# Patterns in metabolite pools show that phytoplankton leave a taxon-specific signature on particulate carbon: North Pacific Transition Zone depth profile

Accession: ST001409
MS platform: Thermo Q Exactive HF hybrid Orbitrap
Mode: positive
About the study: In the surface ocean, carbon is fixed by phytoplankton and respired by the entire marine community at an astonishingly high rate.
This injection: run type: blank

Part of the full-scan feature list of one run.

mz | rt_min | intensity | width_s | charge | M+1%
138.066 | 12.01 | 1.5e5 | 50 | - | -
727.086 | 12.01 | 5.1e4 | 8 | - | -
88.040 | 12.01 | 4.8e4 | 14 | - | -
454.978 | 12.01 | 3.9e4 | 18 | - | -
294.952 | 12.08 | 3.8e4 | 37 | - | -
142.948 | 12.08 | 3.2e4 | 20 | - | -
137.984 | 12.09 | 1.0e5 | 36 | - | -
92.071 | 12.09 | 8.5e4 | 221 | - | -
203.956 | 12.09 | 7.3e4 | 17 | - | -
212.033 | 12.09 | 5.2e4 | 16 | - | -
246.156 | 12.11 | 1.6e5 | 16 | - | -
305.171 | 12.11 | 1.0e5 | 12 | - | -
290.035 | 12.11 | 5.2e4 | 17 | - | -
256.059 | 12.11 | 4.1e4 | 32 | - | -
416.987 | 12.11 | 3.2e4 | 17 | - | -
236.113 | 12.12 | 8.4e4 | 10 | - | -
168.078 | 12.12 | 8.0e4 | 18 | - | -
238.045 | 12.14 | 1.7e5 | 10 | - | -
260.027 | 12.14 | 8.5e4 | 9 | - | -
162.929 | 12.14 | 6.0e4 | 12 | - | -
202.922 | 12.14 | 5.7e4 | 16 | - | -
349.994 | 12.14 | 4.2e4 | 37 | - | -
449.133 | 12.14 | 3.6e4 | 8 | - | -
356.007 | 12.14 | 3.3e4 | 13 | - | -
308.001 | 12.16 | 4.7e4 | 16 | - | -
384.221 | 12.16 | 3.4e4 | 169 | - | -
221.922 | 12.16 | 3.3e4 | 17 | - | -
159.044 | 12.17 | 3.8e4 | 33 | - | -
306.975 | 12.20 | 3.2e4 | 10 | - | -
181.026 | 12.22 | 3.2e4 | 14 | - | -
271.965 | 12.23 | 4.3e4 | 14 | - | -
159.077 | 12.25 | 1.9e5 | 10 | - | -
166.086 | 12.25 | 1.1e5 | 11 | - | -
198.085 | 12.25 | 1.0e5 | 9 | - | -
349.125 | 12.25 | 8.4e4 | 9 | - | -
249.091 | 12.25 | 7.1e4 | 11 | - | -
246.181 | 12.25 | 3.4e4 | 10 | - | -
373.094 | 12.26 | 1.4e5 | 49 | - | -
62.982 | 12.26 | 1.1e5 | 36 | - | -
120.081 | 12.26 | 7.3e4 | 9 | - | -
527.159 | 12.26 | 4.7e4 | 30 | - | -
144.928 | 12.26 | 3.6e4 | 32 | - | -
522.203 | 12.26 | 3.3e4 | 33 | - | -
190.071 | 12.31 | 6.3e4 | 10 | - | -
247.060 | 12.33 | 3.9e4 | 16 | - | -
214.006 | 12.34 | 1.6e5 | 19 | - | -
249.016 | 12.34 | 1.2e5 | 18 | - | -
383.042 | 12.34 | 7.5e4 | 9 | - | -
566.130 | 12.34 | 5.6e4 | 5 | - | -
544.149 | 12.34 | 4.9e4 | 6 | - | -
199.044 | 12.34 | 3.2e4 | 4 | - | -
333.061 | 12.36 | 2.3e5 | 6 | - | -
361.059 | 12.36 | 2.2e5 | 7 | 1 | 13
403.112 | 12.36 | 2.2e5 | 14 | 1 | 14
194.085 | 12.36 | 2.1e5 | 211 | - | -
365.106 | 12.36 | 2.1e5 | 17 | 1 | 17
355.043 | 12.36 | 2.0e5 | 7 | - | -
359.148 | 12.36 | 1.6e5 | 7 | - | -
227.034 | 12.36 | 1.5e5 | 11 | - | -
206.055 | 12.36 | 1.3e5 | 11 | - | -
213.094 | 12.36 | 1.0e5 | 12 | - | -
502.096 | 12.36 | 9.2e4 | 5 | - | -
317.096 | 12.36 | 8.4e4 | 5 | - | -
377.024 | 12.36 | 8.2e4 | 9 | - | -
492.101 | 12.36 | 8.0e4 | 9 | - | -
381.130 | 12.36 | 7.6e4 | 6 | - | -
218.150 | 12.36 | 7.5e4 | 18 | - | -
398.041 | 12.36 | 6.6e4 | 12 | - | -
576.193 | 12.36 | 6.0e4 | 15 | - | -
274.069 | 12.36 | 5.7e4 | 6 | - | -
276.167 | 12.36 | 5.3e4 | 13 | - | -
425.094 | 12.36 | 4.8e4 | 16 | - | -
247.982 | 12.36 | 4.0e4 | 18 | - | -
546.060 | 12.36 | 3.9e4 | 5 | - | -
170.042 | 12.37 | 2.0e5 | 6 | - | -
339.078 | 12.37 | 1.8e5 | 6 | - | -
268.061 | 12.37 | 1.4e5 | 8 | - | -
302.994 | 12.37 | 9.9e4 | 11 | - | -
73.077 | 12.37 | 9.4e4 | 43 | - | -
480.114 | 12.37 | 7.9e4 | 5 | - | -
524.078 | 12.37 | 7.5e4 | 6 | - | -
218.994 | 12.37 | 7.2e4 | 10 | - | -
397.095 | 12.37 | 5.8e4 | 9 | - | -
472.030 | 12.37 | 5.7e4 | 7 | - | -
450.048 | 12.37 | 5.6e4 | 7 | - | -
207.998 | 12.37 | 4.1e4 | 8 | - | -
85.029 | 12.37 | 4.0e4 | 12 | - | -
283.008 | 12.37 | 3.7e4 | 8 | - | -
466.013 | 12.37 | 3.4e4 | 7 | - | -
446.168 | 12.37 | 3.4e4 | 14 | - | -
227.510 | 12.37 | 3.1e4 | 35 | - | -
406.084 | 12.39 | 1.4e5 | 7 | - | -
240.975 | 12.40 | 5.7e4 | 9 | - | -
64.065 | 12.40 | 5.2e4 | 74 | - | -
100.051 | 12.40 | 3.4e4 | 160 | - | -
202.071 | 12.42 | 1.4e5 | 11 | - | -
320.083 | 12.42 | 7.1e4 | 8 | - | -
502.217 | 12.42 | 4.0e4 | 7 | - | -
514.083 | 12.42 | 3.5e4 | 8 | - | -
470.118 | 12.43 | 5.7e4 | 11 | - | -
